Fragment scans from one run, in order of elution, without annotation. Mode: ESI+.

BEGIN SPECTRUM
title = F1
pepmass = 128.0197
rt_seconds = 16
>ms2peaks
    128.0194 : 999
    110.0095 : 367
    86.9946 : 54
    123.0117 : 38
    105.0013 : 29
    75.9377 : 21
    109.9609 : 21
    115.0363 : 21
    119.0360 : 21
    83.0600 : 20
    84.0783 : 20
    101.0285 : 20
    96.0241 : 18
    82.0146 : 17
    118.0360 : 13
    82.9980 : 12
    119.0188 : 12
    100.0861 : 9
END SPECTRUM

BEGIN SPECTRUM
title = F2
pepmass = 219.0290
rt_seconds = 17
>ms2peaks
    219.0327 : 999
    147.0146 : 267
    177.0261 : 206
    129.0041 : 155
    159.0146 : 143
    173.0317 : 63
    161.0288 : 58
    143.0194 : 46
    165.0236 : 39
    130.0054 : 35
    155.0191 : 31
    162.0332 : 26
    200.1042 : 24
    148.0641 : 23
    178.0266 : 22
    201.0225 : 21
    201.0817 : 19
    147.0810 : 19
END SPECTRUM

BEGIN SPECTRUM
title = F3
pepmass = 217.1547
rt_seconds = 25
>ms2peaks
    217.1562 : 999
    156.1043 : 227
    200.1269 : 218
    119.0396 : 183
    157.1054 : 183
    172.1023 : 183
    114.0680 : 175
    174.9898 : 175
    132.0550 : 170
    168.0444 : 161
    109.0716 : 157
    141.0735 : 153
    200.0992 : 148
    81.0663 : 140
    193.0024 : 140
    131.0023 : 135
    152.9888 : 135
    97.0643 : 131
END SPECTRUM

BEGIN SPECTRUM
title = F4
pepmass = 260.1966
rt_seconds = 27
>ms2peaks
    260.2001 : 999
    84.0796 : 222
    113.0670 : 121
    241.0789 : 121
    183.9717 : 104
    207.0668 : 102
    243.1727 : 94
    174.0351 : 91
    86.1002 : 88
    163.0370 : 88
    236.1343 : 86
    87.0575 : 80
    114.0579 : 80
    137.0456 : 80
    149.0390 : 80
    164.8772 : 80
    182.0775 : 80
    218.1437 : 80
END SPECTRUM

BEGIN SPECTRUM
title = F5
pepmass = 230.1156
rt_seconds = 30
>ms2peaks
    188.1083 : 999
    114.0654 : 720
    211.1067 : 688
    217.8456 : 622
    83.0769 : 606
    183.0776 : 557
    86.1000 : 540
    159.9695 : 540
    166.0729 : 540
    226.0593 : 540
    111.0786 : 508
    201.1250 : 508
    174.0900 : 491
    113.0733 : 475
    182.0485 : 475
    115.0673 : 458
    123.0431 : 458
    199.1053 : 458
END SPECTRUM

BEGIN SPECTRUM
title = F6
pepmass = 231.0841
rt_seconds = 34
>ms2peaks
    231.0855 : 999
    213.0908 : 182
    184.1084 : 172
    171.0673 : 165
    188.1058 : 159
    197.0894 : 145
    86.0965 : 142
    132.1020 : 142
    159.0347 : 125
    142.0871 : 115
    139.9958 : 111
    142.1185 : 111
    126.0832 : 108
    178.0930 : 105
    153.0614 : 101
    208.0446 : 101
    152.0669 : 98
    187.0240 : 98
END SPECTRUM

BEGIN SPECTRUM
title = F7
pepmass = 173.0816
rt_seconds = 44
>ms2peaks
    155.0692 : 999
    84.9596 : 691
    137.0591 : 502
    125.9864 : 427
    173.0812 : 392
    161.0343 : 330
    139.0188 : 321
    155.9773 : 304
    150.9657 : 260
    84.0802 : 246
    148.0337 : 246
    156.0696 : 229
    147.1093 : 211
    130.0909 : 194
    141.0617 : 194
    153.9816 : 172
    151.9372 : 163
    149.0012 : 158
END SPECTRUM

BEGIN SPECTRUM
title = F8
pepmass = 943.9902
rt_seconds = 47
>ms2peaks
    943.9943 : 999
    468.4914 : 102
    532.5344 : 63
    675.0142 : 63
    813.6116 : 63
    628.3041 : 58
    427.4855 : 53
    690.9683 : 53
    708.1192 : 53
    937.1876 : 48
    579.9371 : 44
    285.2285 : 41
    673.1225 : 41
    919.7191 : 41
    632.7761 : 34
    530.0984 : 29
END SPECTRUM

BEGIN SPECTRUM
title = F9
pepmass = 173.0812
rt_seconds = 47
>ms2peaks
    155.0697 : 999
    84.9607 : 674
    173.0830 : 565
    143.9986 : 272
    137.0584 : 265
    127.0609 : 162
    86.9660 : 145
    113.0211 : 138
    161.0199 : 124
    88.0814 : 109
    119.0421 : 106
    138.0665 : 99
    115.9486 : 92
    131.0678 : 92
    167.9707 : 88
    85.0620 : 85
    156.0673 : 85
    86.0935 : 81
END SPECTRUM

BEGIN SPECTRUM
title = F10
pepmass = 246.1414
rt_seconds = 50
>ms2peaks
    246.1375 : 999
    200.1324 : 194
    211.1105 : 194
    195.0136 : 170
    101.0747 : 155
    229.1113 : 155
    228.0950 : 143
    132.1126 : 135
    182.0786 : 135
    167.0341 : 132
    133.1021 : 128
    228.9096 : 124
    109.0648 : 116
    170.9998 : 112
    147.0775 : 108
    138.0506 : 101
    191.9794 : 101
    227.1407 : 101
END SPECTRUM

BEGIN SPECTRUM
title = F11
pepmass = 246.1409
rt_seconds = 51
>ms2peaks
    246.1403 : 999
    229.1209 : 399
    141.1009 : 353
    166.0884 : 333
    228.1223 : 257
    95.0851 : 202
    193.1107 : 177
    186.0793 : 172
    200.1296 : 172
    170.0811 : 161
    86.0949 : 141
    161.0637 : 141
    175.1178 : 141
    197.0352 : 141
    228.0342 : 141
    87.0558 : 136
    183.0661 : 136
    235.0580 : 136
END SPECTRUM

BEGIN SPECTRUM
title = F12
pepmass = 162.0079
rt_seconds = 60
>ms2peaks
    116.9883 : 999
    98.9752 : 815
    104.0105 : 672
    115.0111 : 652
    103.0568 : 571
    127.0743 : 550
    120.0826 : 530
    143.0732 : 387
END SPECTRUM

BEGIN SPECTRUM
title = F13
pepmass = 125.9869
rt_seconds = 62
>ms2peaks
    84.9605 : 999
    102.9732 : 102
    125.9843 : 51
END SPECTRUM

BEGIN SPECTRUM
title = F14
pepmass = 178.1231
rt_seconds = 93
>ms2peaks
    178.1247 : 999
    119.0476 : 152
    117.0359 : 102
    132.0531 : 100
    150.0611 : 97
    168.1200 : 93
    110.0699 : 76
    146.0470 : 76
    168.0599 : 71
    154.0823 : 66
    111.0716 : 64
    159.0711 : 64
    170.1965 : 64
    113.0597 : 59
    117.0878 : 59
    120.9488 : 57
    166.1979 : 57
    120.0531 : 52
END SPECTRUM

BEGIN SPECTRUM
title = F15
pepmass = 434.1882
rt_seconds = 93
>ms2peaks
    434.1895 : 999
    201.0731 : 153
    392.1831 : 100
    169.0955 : 65
    233.1492 : 60
    127.0852 : 46
    432.2020 : 46
    416.1859 : 46
    240.1727 : 43
    266.1006 : 38
    167.0752 : 36
    189.1251 : 34
    215.1375 : 33
    216.0888 : 32
    304.1126 : 31
    120.0539 : 30
    141.1072 : 29
    323.1692 : 29
END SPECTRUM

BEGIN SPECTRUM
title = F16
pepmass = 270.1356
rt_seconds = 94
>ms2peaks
    270.1337 : 999
    224.1254 : 172
    253.1499 : 129
    138.0782 : 100
    268.1696 : 97
    136.0756 : 95
    225.1277 : 95
    127.0402 : 92
    253.1185 : 92
    81.0324 : 84
    152.0746 : 82
    181.1030 : 68
    127.0865 : 61
    130.0860 : 61
    140.0704 : 60
    213.1287 : 60
    181.1474 : 58
    150.0470 : 55
END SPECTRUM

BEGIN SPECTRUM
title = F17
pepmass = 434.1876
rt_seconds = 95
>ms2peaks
    434.1920 : 999
    169.0975 : 183
    272.1033 : 175
    416.1539 : 149
    353.2293 : 130
    432.1526 : 128
    233.1487 : 117
    422.1761 : 113
    199.0804 : 111
    228.1268 : 111
    156.0742 : 104
    396.1792 : 102
    97.0271 : 98
    170.0788 : 98
    432.1835 : 94
    299.1326 : 92
    293.1246 : 89
    129.0704 : 87
END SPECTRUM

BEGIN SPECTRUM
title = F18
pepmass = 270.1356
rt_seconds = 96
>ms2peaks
    270.1350 : 999
    140.0728 : 130
    224.0588 : 120
    224.1268 : 118
    84.0816 : 111
    139.0645 : 105
    125.0482 : 99
    120.0805 : 95
    165.0557 : 93
    226.1159 : 90
    84.0403 : 88
    205.9597 : 88
    263.1344 : 88
    235.1069 : 82
    253.0998 : 82
    115.0836 : 80
    234.0756 : 76
    225.0965 : 72
END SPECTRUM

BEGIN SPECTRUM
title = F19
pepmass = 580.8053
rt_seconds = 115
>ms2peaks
    404.2527 : 999
    234.1442 : 551
    309.1264 : 369
    176.0701 : 258
    579.2066 : 234
    150.0616 : 226
    578.2217 : 214
    327.1537 : 199
    341.1550 : 193
    481.5510 : 190
    178.0831 : 164
    147.1139 : 161
    173.0910 : 161
    259.0999 : 158
    295.1619 : 152
    301.1238 : 149
    405.2509 : 149
    310.1302 : 146
END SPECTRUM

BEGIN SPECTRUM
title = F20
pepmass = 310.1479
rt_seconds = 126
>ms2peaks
    310.1473 : 999
    146.0276 : 188
    100.0207 : 65
    308.1608 : 55
    162.0530 : 35
    234.1234 : 32
    308.1306 : 30
    267.1495 : 29
    86.0987 : 28
    212.1167 : 24
    262.1115 : 22
    292.1214 : 22
    147.1128 : 20
    265.2563 : 20
    175.1253 : 19
    222.0792 : 19
    200.1488 : 17
    264.0226 : 17
END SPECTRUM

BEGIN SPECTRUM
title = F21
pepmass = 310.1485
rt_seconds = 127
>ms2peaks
    310.1459 : 999
    146.0272 : 450
    234.1255 : 226
    263.1543 : 112
    308.1602 : 83
    262.1523 : 79
    175.1233 : 71
    116.1072 : 63
    308.1994 : 56
    110.0714 : 54
    291.1352 : 52
    83.0901 : 50
    267.1250 : 50
    86.0931 : 49
    84.0798 : 48
    209.0548 : 46
    191.1033 : 44
    134.0920 : 43
END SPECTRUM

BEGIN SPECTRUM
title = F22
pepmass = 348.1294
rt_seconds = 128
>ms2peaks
    348.1299 : 999
    330.1178 : 654
    331.1319 : 277
    201.1232 : 182
    346.2112 : 160
    114.0612 : 159
    132.0434 : 156
    346.1407 : 139
    346.1833 : 126
    86.0988 : 109
    186.1266 : 84
    202.1227 : 82
    333.1333 : 77
    229.1229 : 76
    216.1096 : 69
    221.0859 : 69
    332.1338 : 69
    140.0737 : 68
END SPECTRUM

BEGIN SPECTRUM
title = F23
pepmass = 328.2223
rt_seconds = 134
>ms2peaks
    326.1688 : 999
    229.1536 : 834
    123.0444 : 736
    116.0691 : 656
    185.1636 : 619
    213.1607 : 546
    86.0952 : 478
    191.0703 : 417
    321.8225 : 405
    326.1306 : 386
    225.1223 : 368
    250.1031 : 343
    173.0624 : 325
    237.0955 : 319
    132.1014 : 313
    146.0609 : 313
    267.1698 : 313
    110.0684 : 294
END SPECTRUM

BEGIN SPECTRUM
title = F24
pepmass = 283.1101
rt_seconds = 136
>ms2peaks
    283.1124 : 999
    188.0715 : 797
    195.0930 : 412
    265.1045 : 320
    281.1525 : 263
    114.0665 : 233
    155.1148 : 221
    138.0571 : 214
    139.1150 : 214
    159.0932 : 214
    236.0635 : 214
    150.0542 : 183
    178.0648 : 183
    243.1177 : 179
    223.0845 : 175
    267.1381 : 172
    189.0784 : 168
    111.0841 : 156
END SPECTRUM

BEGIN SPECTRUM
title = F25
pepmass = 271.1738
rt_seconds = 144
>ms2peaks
    191.0708 : 999
    271.1751 : 313
    107.0487 : 256
    165.0916 : 188
    229.2027 : 182
    155.1180 : 179
    150.0692 : 154
    189.1340 : 110
    192.0738 : 109
    135.0456 : 66
    112.1121 : 65
    129.1405 : 60
    206.1165 : 58
    250.1720 : 58
    230.2082 : 54
    113.0702 : 46
    159.1148 : 39
    202.1397 : 36
END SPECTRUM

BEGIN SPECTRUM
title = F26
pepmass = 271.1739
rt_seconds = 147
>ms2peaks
    191.0704 : 999
    107.0490 : 219
    165.0906 : 202
    229.2024 : 180
    271.1745 : 170
    150.0682 : 144
    189.1319 : 131
    192.0743 : 91
    155.1182 : 83
    112.1126 : 66
    159.1152 : 60
    163.0776 : 55
    206.1173 : 51
    129.1384 : 46
    212.1795 : 28
    108.0534 : 28
    250.1652 : 25
    84.0810 : 23
END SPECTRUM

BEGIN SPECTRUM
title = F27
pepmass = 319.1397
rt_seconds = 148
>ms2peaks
    125.0968 : 999
    149.0614 : 691
    317.1604 : 611
    143.1098 : 468
    158.1157 : 438
    317.2044 : 333
    302.1493 : 308
    231.1035 : 287
    86.0984 : 278
    255.1035 : 257
    303.1826 : 236
    159.0307 : 232
    166.0834 : 232
    129.0701 : 223
    161.0659 : 223
    130.0868 : 211
    247.0920 : 207
    247.1855 : 202
END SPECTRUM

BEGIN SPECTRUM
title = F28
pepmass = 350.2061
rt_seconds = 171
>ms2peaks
    160.0447 : 999
    120.0791 : 704
    191.1205 : 634
    350.2031 : 513
    219.1191 : 463
    348.2414 : 288
    334.2036 : 271
    348.1838 : 251
    330.1360 : 248
    185.1333 : 245
    114.0386 : 238
    136.0648 : 225
    119.0636 : 194
    161.0661 : 191
    86.0978 : 188
    249.1618 : 181
    267.1673 : 181
    195.0845 : 168
END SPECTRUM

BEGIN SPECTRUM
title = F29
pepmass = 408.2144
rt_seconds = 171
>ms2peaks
    86.0955 : 999
    408.2200 : 818
    243.1266 : 478
    406.2362 : 458
    277.1182 : 420
    215.1409 : 365
    406.2134 : 319
    223.1132 : 315
    345.1453 : 286
    197.1352 : 281
    277.1524 : 277
    166.0841 : 273
    390.1789 : 273
    136.0805 : 264
    273.1560 : 256
    199.1813 : 248
    295.1562 : 248
    121.0627 : 235
END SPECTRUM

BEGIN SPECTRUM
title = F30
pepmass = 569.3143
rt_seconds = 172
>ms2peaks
    569.3147 : 999
    86.0967 : 106
    567.2635 : 71
    156.0783 : 66
    506.2458 : 66
    204.1014 : 65
    552.1880 : 62
    179.0792 : 59
    283.1323 : 59
    350.2135 : 56
    233.0553 : 55
    244.0852 : 53
    567.3035 : 53
    136.0777 : 52
    567.2128 : 50
    233.1113 : 49
    331.1245 : 49
    408.0956 : 49
END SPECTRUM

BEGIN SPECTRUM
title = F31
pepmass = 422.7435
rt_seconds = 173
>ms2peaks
    201.1239 : 999
    422.7419 : 324
    229.1190 : 322
    421.2071 : 146
    86.0950 : 140
    357.1718 : 132
    129.1058 : 116
    226.0873 : 107
    199.0683 : 103
    182.0676 : 101
    403.2153 : 101
    244.0890 : 99
    202.1210 : 97
    147.1116 : 95
    277.0878 : 91
    130.0825 : 83
    110.0728 : 79
    203.1325 : 79
END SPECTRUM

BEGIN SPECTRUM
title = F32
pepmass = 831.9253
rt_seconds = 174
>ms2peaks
    831.9241 : 999
    690.8689 : 191
    200.1388 : 180
    291.1912 : 154
    258.1120 : 149
    570.2483 : 143
    300.1405 : 135
    830.3876 : 135
    271.1279 : 121
    461.2310 : 121
    112.0303 : 118
    166.1606 : 115
    451.1763 : 115
    696.1724 : 115
    829.9717 : 115
    537.6450 : 109
    813.4734 : 109
    345.1515 : 107
END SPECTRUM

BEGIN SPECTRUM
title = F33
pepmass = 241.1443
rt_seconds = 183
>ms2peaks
    241.1464 : 999
    135.1215 : 173
    179.0804 : 158
    151.1140 : 154
    123.0392 : 148
    177.1250 : 142
    115.0424 : 129
    177.9539 : 129
    217.1511 : 129
    185.0834 : 126
    223.1792 : 126
    169.0878 : 120
    180.0802 : 113
    83.0851 : 107
    126.0554 : 104
    129.0554 : 101
    192.0377 : 101
    220.1378 : 98
END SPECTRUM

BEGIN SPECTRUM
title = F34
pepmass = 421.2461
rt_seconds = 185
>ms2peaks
    279.1353 : 999
    185.1653 : 991
    351.2026 : 976
    323.2052 : 813
    86.0947 : 593
    155.0816 : 524
    315.1697 : 482
    352.2072 : 346
    213.1597 : 304
    277.1961 : 281
    131.0844 : 277
    213.1474 : 273
    182.0790 : 266
    419.2232 : 251
    280.1416 : 239
    195.1146 : 235
    201.1255 : 213
    197.1282 : 182
END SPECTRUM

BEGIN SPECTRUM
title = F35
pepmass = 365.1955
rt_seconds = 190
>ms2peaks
    349.1977 : 999
    363.1918 : 834
    363.2321 : 716
    363.1575 : 685
    289.1768 : 649
    319.1869 : 474
    272.0934 : 376
    271.1646 : 335
    331.1928 : 335
    347.1831 : 309
    243.1771 : 293
    283.1743 : 293
    161.0593 : 288
    213.1004 : 288
    190.0511 : 283
    120.0844 : 273
    345.1775 : 268
    346.1750 : 268
END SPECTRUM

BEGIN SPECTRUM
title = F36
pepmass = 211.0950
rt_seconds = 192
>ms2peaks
    211.0936 : 999
    202.1566 : 114
    165.1507 : 100
    202.0878 : 90
    149.1058 : 62
    84.0816 : 59
    166.1451 : 55
    179.1527 : 55
    188.1529 : 55
    138.0365 : 47
    170.0477 : 45
    192.1472 : 43
    189.0063 : 41
    111.0270 : 36
    125.9909 : 36
    188.0656 : 36
    198.0725 : 36
    147.0208 : 35
END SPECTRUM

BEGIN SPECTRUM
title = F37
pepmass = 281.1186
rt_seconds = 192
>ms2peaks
    281.1152 : 999
    107.0493 : 284
    161.0589 : 221
    263.1341 : 191
    209.0594 : 188
    84.0816 : 158
    130.0922 : 158
    187.0792 : 148
    221.1145 : 145
    219.1120 : 142
    101.0600 : 139
    133.0649 : 135
    193.1391 : 135
    195.0345 : 125
    260.7278 : 125
    86.1008 : 122
    166.0871 : 122
    223.1447 : 122
END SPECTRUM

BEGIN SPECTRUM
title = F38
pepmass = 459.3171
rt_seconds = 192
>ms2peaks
    233.1491 : 999
    459.3141 : 655
    227.1772 : 390
    199.1830 : 366
    86.0961 : 314
    328.2218 : 227
    215.1423 : 170
    132.1047 : 140
    457.1937 : 134
    441.3022 : 133
    228.1785 : 113
    234.1559 : 106
    132.0826 : 102
    442.3017 : 95
    457.2939 : 94
    169.1356 : 84
    187.1478 : 79
    120.0802 : 64
END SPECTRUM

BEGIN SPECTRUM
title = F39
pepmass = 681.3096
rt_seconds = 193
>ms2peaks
    496.2471 : 999
    497.2427 : 529
    540.2350 : 480
    591.2774 : 451
    635.2699 : 354
    678.3066 : 310
    299.1471 : 301
    327.1295 : 291
    297.1546 : 276
    636.2832 : 267
    522.2067 : 262
    249.0772 : 257
    259.0883 : 247
    337.1238 : 247
    367.2081 : 247
    521.2208 : 247
    268.0761 : 242
    287.1331 : 242
END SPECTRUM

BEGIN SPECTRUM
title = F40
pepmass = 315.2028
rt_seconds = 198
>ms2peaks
    295.0958 : 999
    267.1041 : 472
    249.0930 : 320
    296.1007 : 255
    255.1685 : 244
    237.1591 : 241
    225.0936 : 180
    168.1386 : 178
    268.1039 : 154
    207.0832 : 137
    221.0939 : 132
    281.1207 : 122
    250.0927 : 119
    313.1149 : 119
    212.1623 : 110
    210.0687 : 104
    253.0908 : 103
    268.1913 : 102
END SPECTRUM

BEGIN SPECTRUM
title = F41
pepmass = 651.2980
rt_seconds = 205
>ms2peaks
    651.3023 : 999
    337.1216 : 291
    204.0669 : 252
    172.0412 : 219
    182.0835 : 198
    649.2654 : 198
    478.1947 : 189
    339.1256 : 165
    169.1309 : 159
    297.1231 : 159
    649.3727 : 159
    151.0823 : 156
    537.2439 : 156
    86.0980 : 141
    246.1349 : 138
    377.2125 : 138
    437.6847 : 135
    619.2740 : 135
END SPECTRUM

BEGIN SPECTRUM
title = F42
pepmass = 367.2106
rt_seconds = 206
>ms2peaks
    367.2122 : 999
    331.1917 : 224
    303.1952 : 213
    365.1971 : 171
    349.2070 : 165
    159.1177 : 134
    319.1889 : 127
    285.1891 : 125
    120.0811 : 123
    301.1859 : 119
    330.1688 : 111
    145.0981 : 107
    351.2106 : 105
    217.1181 : 104
    322.1620 : 96
    241.1512 : 92
    266.1534 : 92
    201.1271 : 90
END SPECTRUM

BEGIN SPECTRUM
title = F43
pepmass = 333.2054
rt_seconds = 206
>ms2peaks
    295.0941 : 999
    333.2044 : 606
    225.0946 : 528
    130.0651 : 484
    331.1991 : 441
    296.1035 : 375
    255.1754 : 327
    313.1044 : 323
    175.1198 : 279
    145.0725 : 262
    163.1190 : 257
    164.1131 : 253
    267.1095 : 253
    155.0932 : 249
    179.0857 : 249
    107.0484 : 244
    163.0807 : 244
    162.0795 : 240
END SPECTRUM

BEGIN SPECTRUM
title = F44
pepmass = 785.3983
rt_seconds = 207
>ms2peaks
    785.4006 : 999
    132.0847 : 506
    573.2816 : 365
    387.2085 : 332
    213.1219 : 307
    288.1408 : 230
    389.2032 : 120
    399.2047 : 120
    388.2020 : 111
    409.2153 : 104
    209.0931 : 97
    545.2891 : 97
    137.0615 : 93
    397.2491 : 89
    783.3524 : 82
    373.1838 : 79
    606.2550 : 79
    739.8942 : 79
END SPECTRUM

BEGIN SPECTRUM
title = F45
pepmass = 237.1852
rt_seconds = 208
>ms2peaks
    237.1831 : 999
    109.1035 : 179
    163.1129 : 179
    186.0558 : 150
    107.0866 : 144
    110.0731 : 115
    195.0727 : 112
    209.1419 : 106
    95.0879 : 96
    104.0550 : 96
    141.0890 : 96
    143.1091 : 96
    177.1649 : 96
    166.0087 : 90
    168.0638 : 90
    172.0572 : 90
    214.1195 : 90
    84.0805 : 86
END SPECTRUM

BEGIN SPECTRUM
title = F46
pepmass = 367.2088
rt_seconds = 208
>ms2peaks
    367.2081 : 999
    365.1960 : 246
    365.1620 : 167
    221.1423 : 125
    348.1773 : 125
    331.1834 : 119
    242.1287 : 115
    213.1314 : 112
    239.1777 : 106
    319.1931 : 106
    196.1271 : 105
    194.1273 : 84
    169.1047 : 81
    161.0972 : 79
    259.1736 : 79
    347.1841 : 79
    183.1008 : 77
    276.1849 : 77
END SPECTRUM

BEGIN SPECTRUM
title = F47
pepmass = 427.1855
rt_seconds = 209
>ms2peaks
    177.0550 : 999
    265.1563 : 575
    425.2147 : 480
    425.1915 : 436
    251.1422 : 345
    261.1578 : 297
    407.2580 : 281
    233.1652 : 274
    163.0418 : 266
    353.2430 : 234
    121.0655 : 222
    294.1075 : 214
    425.1370 : 214
    110.0615 : 194
    221.1256 : 186
    362.1842 : 186
    223.0729 : 182
    425.2614 : 178
END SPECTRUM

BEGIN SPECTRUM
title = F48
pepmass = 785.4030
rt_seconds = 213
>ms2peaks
    785.4011 : 999
    132.0848 : 642
    288.1424 : 481
    573.2861 : 423
    387.2051 : 296
    435.1939 : 138
    399.1534 : 127
    213.1245 : 117
    388.2128 : 105
    436.1915 : 101
    472.2568 : 92
    783.4506 : 90
    141.1034 : 88
    333.1582 : 88
    574.2866 : 88
    290.1246 : 84
    782.3680 : 82
    407.1977 : 76
END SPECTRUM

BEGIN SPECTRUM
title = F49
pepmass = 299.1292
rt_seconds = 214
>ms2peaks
    281.1172 : 999
    133.0644 : 986
    107.0483 : 794
    299.1273 : 585
    263.1142 : 380
    297.1843 : 354
    149.0604 : 337
    283.1425 : 329
    135.0793 : 303
    159.0784 : 252
    188.0727 : 239
    120.0816 : 235
    147.0802 : 230
    148.0745 : 230
    145.0629 : 226
    282.1124 : 226
    183.1426 : 213
    123.0435 : 192
END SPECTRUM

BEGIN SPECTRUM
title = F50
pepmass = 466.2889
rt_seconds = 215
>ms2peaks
    466.2917 : 999
    156.0790 : 164
    344.1674 : 115
    463.2856 : 101
    464.2845 : 89
    343.1468 : 75
    357.1441 : 74
    119.0826 : 66
    229.0656 : 65
    161.1004 : 62
    171.1023 : 62
    438.1813 : 58
    120.0818 : 57
    446.2067 : 57
    446.2492 : 56
    327.1157 : 54
    110.0721 : 53
    216.1012 : 53
END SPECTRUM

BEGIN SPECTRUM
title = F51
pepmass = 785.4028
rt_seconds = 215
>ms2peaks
    785.3983 : 999
    132.0848 : 785
    387.2034 : 645
    573.2833 : 593
    213.1243 : 496
    288.1334 : 280
    260.1421 : 181
    388.2092 : 181
    289.1473 : 138
    671.3351 : 131
    417.1895 : 119
    383.1366 : 117
    503.1611 : 113
    302.1737 : 110
    541.2876 : 110
    575.2984 : 110
    483.1854 : 103
    393.2083 : 101
END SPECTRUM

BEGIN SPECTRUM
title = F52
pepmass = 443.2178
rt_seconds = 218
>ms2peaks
    177.0543 : 999
    443.2147 : 558
    267.1703 : 370
    145.0290 : 367
    250.1432 : 70
    178.0589 : 64
    441.1818 : 51
    195.1460 : 49
    120.0824 : 46
    441.2355 : 46
    425.2337 : 42
    109.0650 : 39
    440.3035 : 37
    166.0259 : 36
    425.1697 : 36
    441.3194 : 36
    145.1038 : 35
    268.1724 : 33
END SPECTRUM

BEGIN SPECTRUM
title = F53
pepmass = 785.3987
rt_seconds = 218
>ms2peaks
    785.4028 : 999
    132.0845 : 396
    387.2018 : 353
    573.2809 : 318
    288.1367 : 265
    213.1225 : 160
    574.2892 : 88
    133.0879 : 78
    290.1330 : 66
    260.1425 : 61
    545.3018 : 58
    388.2139 : 56
    476.2330 : 52
    545.2700 : 52
    625.2773 : 52
    527.2740 : 49
    546.2991 : 49
    575.2772 : 49
END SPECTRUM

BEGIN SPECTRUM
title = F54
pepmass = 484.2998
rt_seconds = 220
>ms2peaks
    484.3038 : 999
    345.1494 : 182
    349.1440 : 156
    156.0792 : 149
    482.2857 : 145
    438.2979 : 142
    261.1364 : 78
    466.2900 : 76
    133.1056 : 69
    482.2273 : 69
    168.0701 : 67
    227.1147 : 65
    157.1068 : 62
    86.0947 : 61
    481.2455 : 59
    420.2884 : 57
    315.1263 : 56
    159.1125 : 52
END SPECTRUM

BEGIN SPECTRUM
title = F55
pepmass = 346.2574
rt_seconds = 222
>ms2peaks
    346.2583 : 999
    293.2082 : 444
    123.0791 : 363
    330.1781 : 347
    160.1301 : 342
    344.2488 : 253
    211.1345 : 245
    121.0686 : 236
    185.1310 : 224
    197.0947 : 224
    93.0691 : 220
    234.1285 : 216
    191.1456 : 208
    326.2184 : 204
    291.1989 : 200
    294.2114 : 196
    149.0598 : 188
    283.1654 : 184
END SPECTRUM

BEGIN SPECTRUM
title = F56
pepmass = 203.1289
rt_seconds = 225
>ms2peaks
    203.1307 : 999
    139.1130 : 227
    189.0405 : 167
    185.1276 : 142
    191.0306 : 139
    161.0586 : 132
    173.0199 : 126
    122.1022 : 113
    172.1071 : 113
    101.0602 : 101
    115.0229 : 101
    192.0341 : 101
    198.1372 : 95
    128.1087 : 79
    141.0218 : 79
    180.9825 : 76
    82.0659 : 72
    189.0835 : 72
END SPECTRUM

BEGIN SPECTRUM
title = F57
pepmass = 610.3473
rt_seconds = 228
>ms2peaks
    359.1605 : 999
    610.3512 : 932
    466.2399 : 626
    467.2297 : 527
    468.2497 : 507
    344.1763 : 480
    279.1357 : 456
    607.3022 : 448
    591.3115 : 361
    360.1658 : 353
    469.2559 : 301
    270.1317 : 297
    230.1128 : 293
    361.1738 : 293
    589.2947 : 266
    607.1719 : 262
    252.1087 : 246
    226.1212 : 242
END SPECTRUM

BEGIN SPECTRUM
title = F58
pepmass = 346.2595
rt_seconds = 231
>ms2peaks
    346.2552 : 999
    173.1190 : 260
    160.1318 : 203
    180.0994 : 178
    293.2068 : 178
    330.1704 : 173
    147.0821 : 155
    131.0870 : 148
    328.2493 : 145
    151.1122 : 143
    215.0680 : 143
    221.1071 : 130
    301.1136 : 130
    327.1653 : 130
    123.1176 : 128
    137.0589 : 128
    309.2127 : 128
    95.0849 : 123
END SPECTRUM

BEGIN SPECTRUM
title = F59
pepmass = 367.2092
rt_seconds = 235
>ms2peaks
    367.2077 : 999
    349.2086 : 220
    291.1245 : 218
    331.1843 : 204
    365.1879 : 183
    301.1391 : 170
    159.1187 : 168
    273.1498 : 162
    303.1978 : 158
    86.0971 : 156
    365.1497 : 129
    365.2698 : 118
    351.1660 : 116
    153.1300 : 112
    290.1832 : 106
    349.1702 : 106
    329.1740 : 104
    133.1039 : 102
END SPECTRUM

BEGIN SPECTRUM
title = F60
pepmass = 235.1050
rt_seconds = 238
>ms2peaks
    172.0823 : 999
    194.0763 : 896
    185.0746 : 582
    153.0588 : 566
    181.0899 : 381
    215.0947 : 366
    180.0848 : 360
    163.0796 : 332
    203.0807 : 326
    193.0603 : 289
    211.1102 : 244
    165.0606 : 241
    113.9645 : 183
    224.0970 : 158
    166.0742 : 143
    97.9915 : 140
    231.1333 : 131
    161.0739 : 128
END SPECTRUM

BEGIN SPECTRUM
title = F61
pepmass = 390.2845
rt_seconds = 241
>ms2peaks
    390.2875 : 999
    104.0690 : 364
    353.2438 : 289
    388.2017 : 152
    371.2603 : 150
    372.2670 : 145
    293.2119 : 142
    211.1342 : 126
    145.0995 : 117
    147.1165 : 104
    269.1888 : 96
    276.1786 : 96
    131.0851 : 93
    311.2106 : 93
    147.0462 : 85
    86.0587 : 84
    157.0997 : 81
    352.6993 : 81
END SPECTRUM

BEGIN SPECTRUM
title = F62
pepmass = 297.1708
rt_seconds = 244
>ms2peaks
    297.1723 : 999
    126.0929 : 753
    124.0748 : 558
    295.1911 : 437
    225.1394 : 335
    278.1822 : 307
    136.0757 : 288
    171.1216 : 279
    105.0692 : 256
    81.0693 : 242
    138.0912 : 232
    213.1389 : 223
    83.0864 : 218
    269.1257 : 209
    154.1227 : 167
    216.0839 : 167
    177.0971 : 163
    285.1476 : 163
END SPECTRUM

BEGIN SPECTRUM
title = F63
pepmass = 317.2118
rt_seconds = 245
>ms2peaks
    272.2082 : 999
    211.1446 : 715
    290.1783 : 666
    315.1952 : 654
    171.1210 : 629
    195.0672 : 616
    211.1161 : 580
    157.0851 : 543
    252.1079 : 543
    253.2143 : 543
    271.2028 : 543
    123.1201 : 530
    187.1087 : 518
    165.1311 : 506
    178.0585 : 506
    135.0793 : 493
    190.0687 : 481
    236.1542 : 456
END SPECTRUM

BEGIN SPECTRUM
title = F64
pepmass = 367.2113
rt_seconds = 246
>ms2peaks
    365.1958 : 999
    367.2062 : 946
    349.1983 : 716
    307.1891 : 550
    347.1905 : 320
    308.1936 : 259
    140.0779 : 222
    149.0965 : 218
    245.1166 : 218
    329.1688 : 214
    291.1698 : 210
    237.1087 : 202
    212.1074 : 198
    298.1782 : 194
    283.1709 : 186
    350.2607 : 182
    303.1591 : 162
    95.0483 : 158
END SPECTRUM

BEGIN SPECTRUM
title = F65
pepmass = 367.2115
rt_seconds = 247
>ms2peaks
    367.2085 : 999
    365.1947 : 501
    365.2398 : 462
    349.2065 : 458
    307.1848 : 378
    167.1121 : 302
    331.1909 : 299
    293.2070 : 287
    285.1797 : 267
    273.1169 : 255
    352.2342 : 239
    135.1208 : 219
    267.1317 : 219
    303.1975 : 215
    365.2957 : 215
    333.1973 : 211
    351.2189 : 211
    347.1954 : 207
END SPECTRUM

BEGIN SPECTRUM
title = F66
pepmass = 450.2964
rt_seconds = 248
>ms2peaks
    450.2958 : 999
    156.0792 : 240
    448.2813 : 113
    177.0534 : 83
    366.2289 : 77
    385.1351 : 68
    133.1050 : 65
    404.2968 : 60
    147.0415 : 55
    448.3879 : 52
    432.2443 : 51
    299.0761 : 48
    382.7003 : 48
    383.2474 : 48
    152.0776 : 46
    437.7360 : 46
    349.2363 : 45
    435.2835 : 45
END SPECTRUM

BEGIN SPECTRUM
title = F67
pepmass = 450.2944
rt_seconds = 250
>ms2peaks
    450.2952 : 999
    448.2718 : 216
    156.0743 : 117
    404.2898 : 97
    432.3199 : 58
    445.2339 : 57
    119.0831 : 54
    347.6755 : 52
    167.0766 : 51
    351.1906 : 49
    161.0939 : 48
    406.2918 : 47
    432.2638 : 47
    332.1351 : 46
    198.2070 : 41
    350.1876 : 41
    441.6833 : 41
    271.1281 : 40
END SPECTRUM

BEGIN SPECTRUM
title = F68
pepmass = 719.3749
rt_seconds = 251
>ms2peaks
    371.1811 : 999
    719.3795 : 393
    353.1737 : 370
    372.1926 : 220
    373.1983 : 141
    717.4280 : 111
    717.2907 : 101
    367.2075 : 77
    369.2198 : 70
    717.3343 : 69
    696.3771 : 68
    353.2301 : 66
    608.9518 : 64
    137.0596 : 58
    163.0743 : 54
    351.2198 : 53
    716.3356 : 53
    93.0736 : 52
END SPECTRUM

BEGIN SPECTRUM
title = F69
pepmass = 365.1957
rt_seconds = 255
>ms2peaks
    365.1908 : 999
    327.2281 : 415
    271.1661 : 404
    149.0243 : 387
    281.1518 : 314
    331.1807 : 314
    263.0806 : 292
    145.1001 : 286
    173.1393 : 270
    328.2341 : 253
    268.1904 : 230
    279.2197 : 230
    242.0866 : 225
    345.2590 : 225
    159.1163 : 219
    346.2387 : 219
    79.0555 : 213
    219.1243 : 208
END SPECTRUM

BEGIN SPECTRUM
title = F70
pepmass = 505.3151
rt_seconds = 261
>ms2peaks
    505.3124 : 999
    261.1463 : 626
    469.2907 : 611
    487.3074 : 586
    503.2859 : 586
    215.1452 : 418
    161.0956 : 358
    173.1369 : 358
    159.1185 : 353
    503.3455 : 353
    219.1404 : 348
    433.2734 : 333
    315.1979 : 323
    502.3428 : 313
    441.3052 : 308
    199.1512 : 293
    240.1915 : 278
    485.2952 : 273
END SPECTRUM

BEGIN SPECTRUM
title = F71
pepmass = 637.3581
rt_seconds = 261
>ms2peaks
    466.2341 : 999
    387.1908 : 953
    591.3167 : 694
    637.3617 : 510
    299.1369 : 474
    513.2832 : 410
    635.3467 : 376
    388.1937 : 329
    358.1515 : 270
    589.3029 : 262
    511.2696 : 245
    592.3179 : 240
    467.2339 : 236
    464.2156 : 230
    512.2744 : 220
    510.2550 : 215
    590.3021 : 210
    359.1593 : 209
END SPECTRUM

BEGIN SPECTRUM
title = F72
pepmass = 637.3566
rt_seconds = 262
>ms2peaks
    387.1909 : 999
    466.2341 : 723
    591.3165 : 642
    637.3605 : 389
    299.1387 : 330
    635.3433 : 327
    589.3003 : 277
    512.2751 : 256
    513.2824 : 253
    592.3140 : 244
    359.1574 : 212
    465.2273 : 202
    467.2411 : 199
    464.2222 : 190
    388.1974 : 155
    358.1519 : 137
    510.2574 : 119
    514.2842 : 116
END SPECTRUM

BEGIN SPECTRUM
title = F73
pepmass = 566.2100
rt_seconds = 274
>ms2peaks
    545.2089 : 999
    543.1910 : 799
    411.2215 : 526
    527.1987 : 481
    544.1950 : 268
    429.2294 : 225
    393.2068 : 204
    447.2430 : 194
    445.2224 : 186
    563.3586 : 178
    546.2072 : 173
    427.2174 : 154
    528.1952 : 144
    412.2356 : 140
    469.2857 : 136
    525.1842 : 114
    430.2499 : 111
    145.0280 : 106
END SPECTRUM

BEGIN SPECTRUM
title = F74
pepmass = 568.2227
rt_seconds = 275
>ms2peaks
    545.2095 : 999
    527.1984 : 713
    411.2209 : 665
    429.2291 : 337
    393.2102 : 282
    447.2440 : 266
    412.2234 : 194
    546.2123 : 192
    528.2035 : 168
    543.1985 : 119
    509.1832 : 117
    430.2382 : 107
    394.2143 : 102
    448.2427 : 99
    427.2132 : 81
    373.2697 : 80
    465.2570 : 73
    491.1834 : 72
END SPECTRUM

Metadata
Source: Mus musculus
Instrument: maXis
Time: 2-4 months
Strain: FVB
Extract: ethanol-water (9:1)
Genotype: Cd8a knockout
Method: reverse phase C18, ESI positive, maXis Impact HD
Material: feces
Antibiotics: none
Health: FVB, CD8ko
Treatment: normal chow diet
Project: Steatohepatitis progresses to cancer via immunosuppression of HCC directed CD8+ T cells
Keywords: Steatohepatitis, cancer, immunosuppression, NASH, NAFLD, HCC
